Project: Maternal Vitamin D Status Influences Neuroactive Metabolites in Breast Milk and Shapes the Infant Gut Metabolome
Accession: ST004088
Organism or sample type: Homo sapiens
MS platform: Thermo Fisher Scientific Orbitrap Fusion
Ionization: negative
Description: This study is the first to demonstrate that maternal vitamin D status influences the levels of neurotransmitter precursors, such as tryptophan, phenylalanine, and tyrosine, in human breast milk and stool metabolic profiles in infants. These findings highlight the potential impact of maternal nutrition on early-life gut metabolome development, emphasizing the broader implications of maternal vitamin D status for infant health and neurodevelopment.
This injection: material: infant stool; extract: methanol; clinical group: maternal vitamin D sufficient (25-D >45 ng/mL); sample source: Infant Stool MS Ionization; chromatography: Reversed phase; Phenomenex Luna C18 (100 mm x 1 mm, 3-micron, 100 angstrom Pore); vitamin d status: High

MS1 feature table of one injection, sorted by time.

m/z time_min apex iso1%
145.0506 37.05 4.5e4 -
112.9855 37.07 7.3e4 -
144.9918 37.08 2.7e4 -
144.0666 37.08 8.7e4 -
135.9019 37.09 2.9e4 -
131.0713 37.12 4.3e4 -
144.0666 37.15 8.6e4 -
129.0557 37.15 7.1e4 -
144.0666 37.21 9.1e4 -
131.0713 37.22 4.5e4 -
145.0506 37.24 4.6e4 -
112.9855 37.24 7.5e4 -
145.0506 37.31 4.5e4 -
289.9367 37.31 3.2e4 -
121.0294 37.33 2.9e4 -
112.9855 37.34 7.7e4 -
131.0713 37.34 5.1e4 -
162.9824 37.38 4.6e4 -
144.0666 37.40 9.4e4 -
117.0192 37.40 8.8e4 -
125.8733 37.43 3.4e4 -
131.0713 37.45 4.6e4 -
127.8702 37.45 3.5e4 -
145.0506 37.46 4.5e4 -
209.8338 37.46 6.1e4 -
297.8270 37.46 3.6e4 -
217.8655 37.47 9.0e4 -
342.8244 37.47 5.9e4 7
127.8702 37.47 3.7e4 -
125.8731 37.49 5.3e4 -
160.8421 37.50 6.5e4 -
157.8630 37.50 2.4e4 -
332.7959 37.50 2.1e4 -
344.8215 37.50 1.9e4 -
162.8391 37.51 6.0e4 -
135.9019 37.51 4.5e4 -
180.8996 37.51 3.0e4 -
131.0713 37.52 4.7e4 -
201.8022 37.52 3.7e4 -
121.0294 37.52 2.9e4 -
314.7355 37.52 2.2e4 -
125.8732 37.55 4.0e4 -
131.0713 37.57 5.3e4 -
125.8731 37.58 3.6e4 -
187.8610 37.58 2.1e4 -
145.0506 37.59 4.9e4 -
169.9927 37.60 2.9e4 -
129.0557 37.61 7.7e4 -
145.0506 37.63 4.8e4 -
112.9855 37.64 7.1e4 -
202.0844 37.66 1.9e4 -
145.0506 37.69 4.4e4 -
131.0713 37.71 5.3e4 -
112.9855 37.73 6.7e4 -
242.8875 37.73 2.3e4 -
145.0506 37.75 4.4e4 -
115.0036 37.75 3.1e4 -
129.0557 37.75 7.6e4 -
269.9066 37.75 3.2e4 -
121.0294 37.75 3.1e4 -
169.9927 37.75 3.0e4 -
214.8800 37.76 5.4e4 -
112.9855 37.77 6.9e4 -
369.8434 37.77 4.6e4 -
324.8458 37.77 3.1e4 -
245.8948 37.77 2.6e4 -
259.8777 37.78 2.1e4 -
224.9088 37.79 2.3e4 -
207.9186 37.81 2.9e4 -
112.9855 37.83 7.1e4 -
129.0557 37.84 7.6e4 -
131.0713 37.84 5.6e4 -
145.0506 37.84 4.7e4 -
121.0294 37.85 3.0e4 -
117.0556 37.85 2.3e4 -
117.0192 37.87 8.2e4 -
115.0036 37.87 4.8e4 5
162.9824 37.87 4.3e4 -
131.0713 37.91 5.5e4 -
129.0556 37.93 7.9e4 -
145.0506 37.94 4.6e4 -
112.9855 37.95 6.9e4 -
174.9561 37.96 4.6e4 -
129.0557 37.99 8.2e4 -
144.0666 38.02 8.5e4 -
145.0506 38.05 3.9e4 -
162.9824 38.05 4.2e4 -
116.0352 38.05 2.2e4 -
131.0713 38.07 5.4e4 -
144.0666 38.08 7.8e4 -
117.0192 38.09 8.2e4 -
131.0713 38.12 5.9e4 -
129.0557 38.18 8.4e4 -
144.0666 38.19 8.9e4 -
131.0713 38.20 5.6e4 -
121.0294 38.21 3.3e4 -
117.0192 38.22 8.3e4 -
135.9710 38.25 4.2e4 -
121.0294 38.25 3.2e4 -
112.9855 38.26 7.1e4 -
